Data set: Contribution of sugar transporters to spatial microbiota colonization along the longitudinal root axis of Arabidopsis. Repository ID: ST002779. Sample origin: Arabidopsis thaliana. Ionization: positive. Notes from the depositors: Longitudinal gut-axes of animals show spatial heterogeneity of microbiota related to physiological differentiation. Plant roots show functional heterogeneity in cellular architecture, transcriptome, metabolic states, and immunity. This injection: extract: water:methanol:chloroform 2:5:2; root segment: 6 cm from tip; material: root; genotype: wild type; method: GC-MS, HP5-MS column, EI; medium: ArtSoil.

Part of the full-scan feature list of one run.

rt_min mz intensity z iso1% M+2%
7.80 71.033 3.7e3 - - -
7.80 90.022 3.0e3 - - -
7.80 132.066 2.5e3 - - -
7.81 117.043 5.9e3 - - -
7.81 215.153 2.5e3 - - -
7.84 248.997 5.3e3 1 28 -
7.84 284.059 2.4e3 - - -
7.84 282.061 1.8e4 - - -
7.84 265.029 8.3e3 1 27 -
7.84 207.040 6.5e3 - - -
7.84 117.039 4.0e3 - - -
7.85 156.053 3.5e3 - - -
7.86 71.088 3.2e3 - - -
7.87 86.061 2.4e3 1 14 24
7.88 218.118 3.4e3 - - -
7.90 193.110 3.3e3 - - -
7.91 169.037 8.0e3 - - -
7.95 169.038 7.5e3 1 12 -
7.96 227.123 6.8e3 1 22 13
7.97 217.080 3.2e3 - - -
7.99 159.125 3.8e3 1 15 -
8.04 74.049 1.3e4 - - -
8.04 130.072 7.6e3 - - -
8.04 173.065 6.1e3 - - -
8.04 100.024 2.7e3 - - -
8.04 353.105 2.4e3 - - -
8.04 248.997 2.0e4 1 24 28
8.04 207.040 2.0e4 1 23 15
8.04 171.083 1.4e4 1 18 -
8.04 131.040 1.3e4 - - -
8.04 191.008 6.8e3 1 22 32
8.04 99.040 6.1e3 - - -
8.04 146.087 4.9e3 - - -
8.04 132.039 4.9e3 - - -
8.04 117.029 4.5e3 - - -
8.04 150.060 4.4e3 - - -
8.04 205.027 3.6e3 - - -
8.04 285.058 3.0e3 1 19 -
8.04 151.050 2.6e3 1 20 -
8.04 133.046 5.9e3 - - -
8.04 299.079 2.4e3 - - -
8.05 282.207 2.5e3 - - -
8.06 86.045 5.8e3 1 13 -
8.06 100.060 2.8e3 - - -
8.07 110.025 4.0e3 1 9 -
8.07 155.049 2.7e3 - - -
8.10 221.093 2.7e3 - - -
8.11 71.087 3.6e3 1 10 -
8.11 85.104 2.4e3 1 10 -
8.12 100.025 2.5e3 - - -
8.14 248.085 3.0e3 - - -
8.15 106.068 1.1e4 - - -
8.15 180.090 1.3e4 1 17 6
8.15 131.092 9.0e3 1 15 -
8.16 117.076 1.6e4 - - -
8.16 116.069 7.4e3 - - -
8.16 101.045 5.7e3 1 14 -
8.16 103.059 2.7e3 - - -
8.16 89.044 3.8e3 - - -
8.16 100.078 3.7e3 - - -
8.16 127.064 2.3e3 - - -
8.19 78.032 8.9e3 - - -
8.19 193.074 2.6e3 - - -
8.20 194.082 4.9e3 - - -
8.21 110.025 8.6e3 - - -
8.21 336.058 4.2e3 1 18 -
8.23 71.088 4.2e3 1 12 -
8.25 217.080 6.3e3 1 19 9
8.29 115.058 4.7e3 - - -
8.29 64.031 4.2e3 - - -
8.29 131.084 3.2e3 - - -
8.29 190.178 1.3e4 1 15 2
8.29 91.057 7.4e3 1 10 -
8.29 117.073 4.2e3 - - -
8.29 65.041 3.8e3 - - -
8.29 105.072 3.4e3 - - -
8.29 119.088 2.9e3 - - -
8.32 132.087 1.6e4 - - -
8.32 144.053 2.7e3 - - -
8.32 133.087 2.3e3 - - -
8.32 85.104 7.4e3 1 9 -
8.33 71.087 7.4e3 - - -
8.33 69.071 3.4e3 - - -
8.33 67.056 3.1e3 - - -
8.34 201.137 1.9e4 1 18 6
8.34 129.041 6.7e3 - - -
8.36 228.073 7.8e3 - - -
8.36 110.025 4.2e3 1 7 -
8.38 131.091 7.3e3 - - -
8.44 86.044 1.2e4 1 7 -
8.44 133.052 4.9e3 - - -
8.44 262.155 3.1e3 1 29 -
8.45 100.060 1.0e4 - - -
8.45 131.043 7.1e3 - - -
8.45 130.069 6.1e3 - - -
8.46 259.088 4.2e3 1 22 12
8.50 158.141 9.6e3 1 18 -
8.50 184.047 2.4e3 - - -
8.51 85.104 1.4e4 - - -
8.51 69.071 5.9e3 - - -
8.51 70.079 5.4e3 - - -
8.51 84.094 3.5e3 - - -
8.51 83.088 2.9e3 - - -
8.51 99.119 2.3e3 - - -
8.53 86.997 2.9e3 - - -
8.53 241.058 2.4e3 - - -
8.53 159.071 1.8e4 1 18 -
8.53 136.001 1.8e4 - - -
8.53 153.020 1.7e4 - - -
8.53 71.033 1.7e4 - - -
8.53 116.068 1.6e4 - - -
8.53 166.971 1.6e4 1 16 -
8.53 122.972 1.5e4 - - -
8.53 85.049 1.4e4 1 14 -
8.53 130.076 1.4e4 - - -
8.53 113.040 1.4e4 1 15 -
8.53 373.103 1.3e4 1 39 25
8.53 60.033 1.2e4 - - -
8.53 87.065 1.2e4 - - -
8.53 223.086 1.1e4 - - -
8.53 91.056 1.0e4 - - -
8.53 120.001 9.9e3 - - -
8.53 174.094 9.0e3 - - -
8.53 165.057 8.8e3 - - -
8.53 229.039 8.2e3 - - -
8.53 133.264 8.1e3 - - -
8.53 128.069 7.4e3 - - -
8.53 263.140 6.5e3 1 26 -
8.53 160.992 6.4e3 - - -
8.53 137.980 6.3e3 - - -
8.53 101.001 6.2e3 - - -
8.53 179.982 6.1e3 - - -
8.53 90.946 6.0e3 - - -
8.53 86.978 5.8e3 - - -
8.53 101.999 5.7e3 - - -
8.53 161.076 5.6e3 - - -
8.53 138.987 5.0e3 - - -
8.53 87.027 5.0e3 - - -
8.53 162.059 4.8e3 - - -
8.53 104.001 4.8e3 - - -
8.53 251.993 4.6e3 - - -
8.53 134.156 4.5e3 - - -
8.53 121.988 4.2e3 - - -
8.53 88.035 3.9e3 - - -
8.53 99.028 3.8e3 - - -
8.53 214.006 3.5e3 - - -
8.53 184.045 3.2e3 - - -
8.53 108.959 3.0e3 - - -
8.53 73.395 3.0e3 - - -
8.53 96.009 2.9e3 - - -
8.53 62.013 2.7e3 - - -
8.53 224.071 2.7e3 - - -
8.53 158.981 2.4e3 - - -
8.53 154.015 2.4e3 - - -
8.53 88.061 2.3e3 - - -
8.53 99.060 2.3e3 - - -
8.53 196.994 1.8e4 1 17 -
8.53 210.031 1.7e4 - - -
8.53 228.045 1.6e4 - - -
8.53 70.025 1.4e4 - - -
8.53 106.973 1.4e4 - - -
8.53 318.103 1.3e4 1 28 -
8.53 145.056 1.1e4 - - -
8.53 239.075 1.0e4 - - -
8.53 103.974 8.0e3 - - -
8.53 177.992 8.0e3 - - -
8.53 86.975 7.4e3 - - -
8.53 175.011 7.3e3 - - -
8.53 66.023 7.1e3 - - -
8.53 175.988 6.3e3 - - -
8.53 238.986 4.8e3 - - -
8.53 163.976 4.6e3 - - -
8.53 126.004 4.3e3 - - -
8.53 308.971 4.2e3 - - -
8.53 297.066 4.1e3 - - -
8.53 63.003 3.6e3 - - -
8.53 105.983 3.2e3 - - -
8.53 143.047 3.1e3 - - -
8.53 317.262 3.1e3 - - -
8.53 237.060 2.9e3 - - -
8.53 106.018 2.6e3 - - -
8.53 146.067 2.6e3 - - -
8.53 134.510 2.4e3 - - -
8.54 154.993 4.4e3 - - -
8.58 175.067 3.2e3 - - -
8.58 175.065 2.8e3 - - -
8.60 71.087 5.5e3 1 9 -
8.60 85.103 4.2e3 1 13 -
8.62 163.003 2.6e3 - - -
8.63 181.013 6.3e3 - - -
8.63 154.997 6.2e3 - - -
8.64 126.020 2.4e3 - - -
8.65 228.073 3.5e3 - - -
8.66 183.053 3.6e3 - - -
8.67 71.088 4.7e3 - - -
8.67 85.103 2.4e3 - - -
8.68 341.030 7.3e3 1 36 22
8.68 429.104 3.8e3 1 46 33
8.69 231.095 9.1e3 1 22 11
8.70 136.062 1.5e4 1 14 5
8.70 78.031 1.3e4 - - -
8.70 106.032 6.7e3 - - -
8.73 181.049 3.2e3 - - -
8.74 132.051 2.5e3 - - -
8.74 130.072 1.2e4 - - -
8.74 117.076 7.4e3 - - -
8.74 219.117 6.1e3 - - -
8.74 146.102 3.5e3 - - -
8.74 158.141 6.5e3 1 15 -
8.76 71.087 4.5e3 1 10 -
8.76 85.104 2.7e3 - - -
8.80 341.030 8.4e3 1 32 27
8.80 429.103 4.3e3 1 46 30
8.80 324.999 2.3e3 - - -
8.81 69.071 3.4e3 - - -
8.81 71.087 2.8e3 - - -
8.81 85.103 2.6e3 - - -
8.89 86.045 9.7e3 - - -
8.89 250.138 2.3e3 1 28 -
8.89 248.140 1.6e4 - - -
8.89 276.137 6.0e3 1 30 10
8.89 100.060 5.5e3 - - -
8.90 133.051 5.5e3 - - -
8.90 69.071 3.4e3 - - -
8.90 61.013 4.1e3 - - -
8.91 172.061 1.1e4 - - -
8.91 129.041 9.3e3 - - -
8.91 133.018 5.5e3 - - -
8.91 173.067 4.6e3 - - -
8.91 150.058 4.5e3 - - -
8.91 151.050 2.4e3 - - -
8.91 113.045 2.3e3 - - -
8.91 116.034 2.3e3 - - -
8.91 72.041 3.2e3 - - -
8.97 207.039 1.0e4 1 23 13
8.97 310.982 6.1e3 1 34 22
8.97 345.026 6.1e3 1 23 -
8.97 250.980 4.5e3 - - -
8.97 327.996 4.4e3 - - -
8.97 267.009 4.1e3 - - -
8.97 294.950 3.4e3 - - -
8.97 191.007 4.3e3 - - -
8.97 147.179 4.2e3 - - -
8.97 413.072 4.0e3 - - -
8.97 248.996 3.2e3 1 25 -
8.97 359.042 2.4e3 1 30 -
9.01 69.071 3.8e3 - - -
9.01 63.009 3.5e3 - - -
9.01 118.052 3.1e3 - - -
9.01 112.058 1.7e4 1 12 -
9.01 224.115 1.5e4 1 15 -
9.01 78.026 1.2e4 - - -
9.01 90.037 1.2e4 - - -
9.01 110.025 1.0e4 - - -
9.01 60.027 8.0e3 - - -
9.01 108.029 6.5e3 - - -
9.01 132.067 5.9e3 - - -
9.01 223.107 4.8e3 - - -
9.01 185.116 3.6e3 1 15 -
9.01 70.079 2.9e3 - - -
9.01 64.015 2.8e3 - - -
9.01 204.108 2.8e3 1 17 -
9.01 120.066 2.7e3 - - -
9.01 100.059 2.5e3 - - -
9.01 98.043 2.4e3 - - -
9.01 267.123 9.9e3 1 18 5
9.01 71.088 9.3e3 1 9 -
9.01 85.103 5.5e3 1 10 -
9.01 84.045 2.9e3 - - -
9.01 150.059 2.7e3 - - -
9.01 254.122 2.7e3 1 25 -
9.01 68.054 2.6e3 - - -
9.02 131.040 5.5e3 - - -
9.03 180.054 7.8e3 1 17 -
9.03 136.061 3.3e3 - - -
9.09 341.029 4.1e3 1 31 27
9.11 140.036 2.6e3 - - -
9.11 71.087 3.9e3 1 12 -
9.14 227.090 9.7e3 - - -
9.14 100.060 3.0e3 - - -
9.14 186.061 2.3e3 - - -
9.15 117.039 2.6e3 - - -
9.16 292.144 6.9e3 1 27 16
9.16 189.083 8.6e3 - - -
9.18 429.104 2.6e3 - - -
9.18 341.030 5.3e3 - - -
9.19 184.046 1.6e4 1 10 7
9.19 285.115 6.8e3 1 23 8
9.20 134.048 1.2e4 1 15 -
9.20 174.119 2.8e3 1 21 12
9.20 86.045 2.6e3 - - -
9.22 71.087 2.8e3 - - -
9.22 241.089 1.1e4 1 21 11
9.22 255.106 7.7e3 - - -
9.23 241.091 1.1e4 - - -
9.23 99.029 7.0e3 - - -
9.23 256.113 5.3e3 - - -
9.23 113.034 2.6e3 - - -
9.25 143.057 4.6e3 - - -
9.26 341.030 3.0e3 1 34 26
9.33 221.093 1.9e4 1 20 14
9.33 281.061 1.0e4 1 29 18
9.33 267.010 9.5e3 1 24 18
9.33 355.083 8.5e3 1 36 24
9.33 443.158 7.9e3 - - -
9.33 444.159 4.0e3 - - -
9.33 445.155 2.6e3 - - -
9.34 217.116 2.8e3 - - -
9.38 131.054 1.2e4 - - -
9.38 74.050 4.9e3 - - -
9.38 129.042 1.7e4 - - -
9.38 67.057 7.3e3 - - -
9.38 61.013 4.1e3 - - -
9.38 132.063 4.0e3 - - -
9.38 111.121 2.0e4 1 12 -
9.38 72.059 1.7e4 - - -
9.38 71.052 1.0e4 - - -
9.38 83.088 8.8e3 - - -
9.38 81.073 7.9e3 - - -
9.38 95.089 7.1e3 - - -
9.38 113.100 6.1e3 - - -
9.38 110.111 4.7e3 - - -
9.38 84.095 4.3e3 - - -
9.38 85.103 3.9e3 - - -
9.38 82.079 3.3e3 - - -
9.38 96.096 2.3e3 - - -
9.39 71.087 5.7e3 - - -
9.39 85.065 3.1e3 - - -
9.42 87.048 3.9e3 - - -
9.42 207.040 1.4e4 - - -
9.42 343.033 5.4e3 1 27 18
9.42 241.091 5.1e3 - - -
9.42 192.990 3.8e3 - - -
9.43 208.040 2.8e3 - - -
9.46 151.063 2.4e3 - - -
9.47 117.048 6.0e3 - - -
9.47 190.095 5.3e3 - - -
9.47 221.101 3.4e3 - - -
9.47 88.061 2.5e3 - - -
9.48 189.094 1.2e4 - - -
9.48 132.088 1.1e4 - - -
9.48 306.149 1.1e4 1 32 13
9.48 131.040 1.0e4 - - -
9.48 216.095 8.0e3 - - -
9.48 117.045 6.4e3 - - -
9.48 114.077 5.3e3 - - -
9.48 132.036 5.1e3 - - -
9.48 100.025 5.0e3 - - -
9.48 130.056 4.2e3 - - -
9.48 163.102 3.7e3 1 18 -
9.48 207.129 3.4e3 - - -
9.48 144.054 3.4e3 - - -
9.48 86.045 3.2e3 - - -
9.48 217.096 2.7e3 - - -
9.48 72.041 2.7e3 - - -
9.48 146.080 2.4e3 - - -
9.48 103.019 2.7e3 - - -
9.51 156.126 8.0e3 1 17 -
9.52 221.093 4.9e3 - - -
9.52 281.061 3.0e3 - - -
9.52 221.091 5.4e3 1 21 13
9.53 255.106 3.0e3 1 16 -
9.54 140.036 2.5e3 - - -
9.59 141.089 1.7e4 1 12 6
9.68 240.097 3.2e3 - - -
9.69 443.158 2.4e3 - - -
9.69 221.093 1.1e4 1 23 15
9.69 117.077 9.1e3 - - -
9.69 281.063 5.0e3 1 30 23
9.69 355.084 3.4e3 - - -
9.69 234.122 3.1e3 - - -
9.69 116.069 2.4e3 - - -
9.69 306.161 7.6e3 1 31 14
9.69 267.010 3.9e3 1 25 -
9.69 143.094 3.5e3 - - -
9.74 217.114 2.4e3 - - -
9.77 146.098 2.4e3 - - -
9.77 128.094 1.9e4 - - -
9.77 130.072 1.3e4 - - -
9.77 202.116 1.3e4 - - -
9.77 129.069 1.2e4 - - -
9.77 293.165 1.1e4 1 34 7
9.77 131.049 1.0e4 - - -
9.77 203.097 9.6e3 - - -
9.77 86.046 9.2e3 - - -
9.77 132.040 8.7e3 - - -
9.77 320.166 8.0e3 1 29 18
9.77 133.046 7.6e3 - - -
9.77 204.099 3.6e3 - - -
9.77 230.112 3.5e3 - - -
9.77 114.077 3.5e3 - - -
9.77 191.098 3.4e3 - - -
9.77 159.095 2.4e3 - - -
9.78 100.061 1.6e4 - - -
9.78 72.041 3.0e3 - - -
9.78 71.088 1.4e4 1 8 -
9.78 85.104 1.0e4 1 11 -
9.78 69.072 3.5e3 - - -
9.78 70.080 3.1e3 - - -
9.78 83.088 2.8e3 - - -
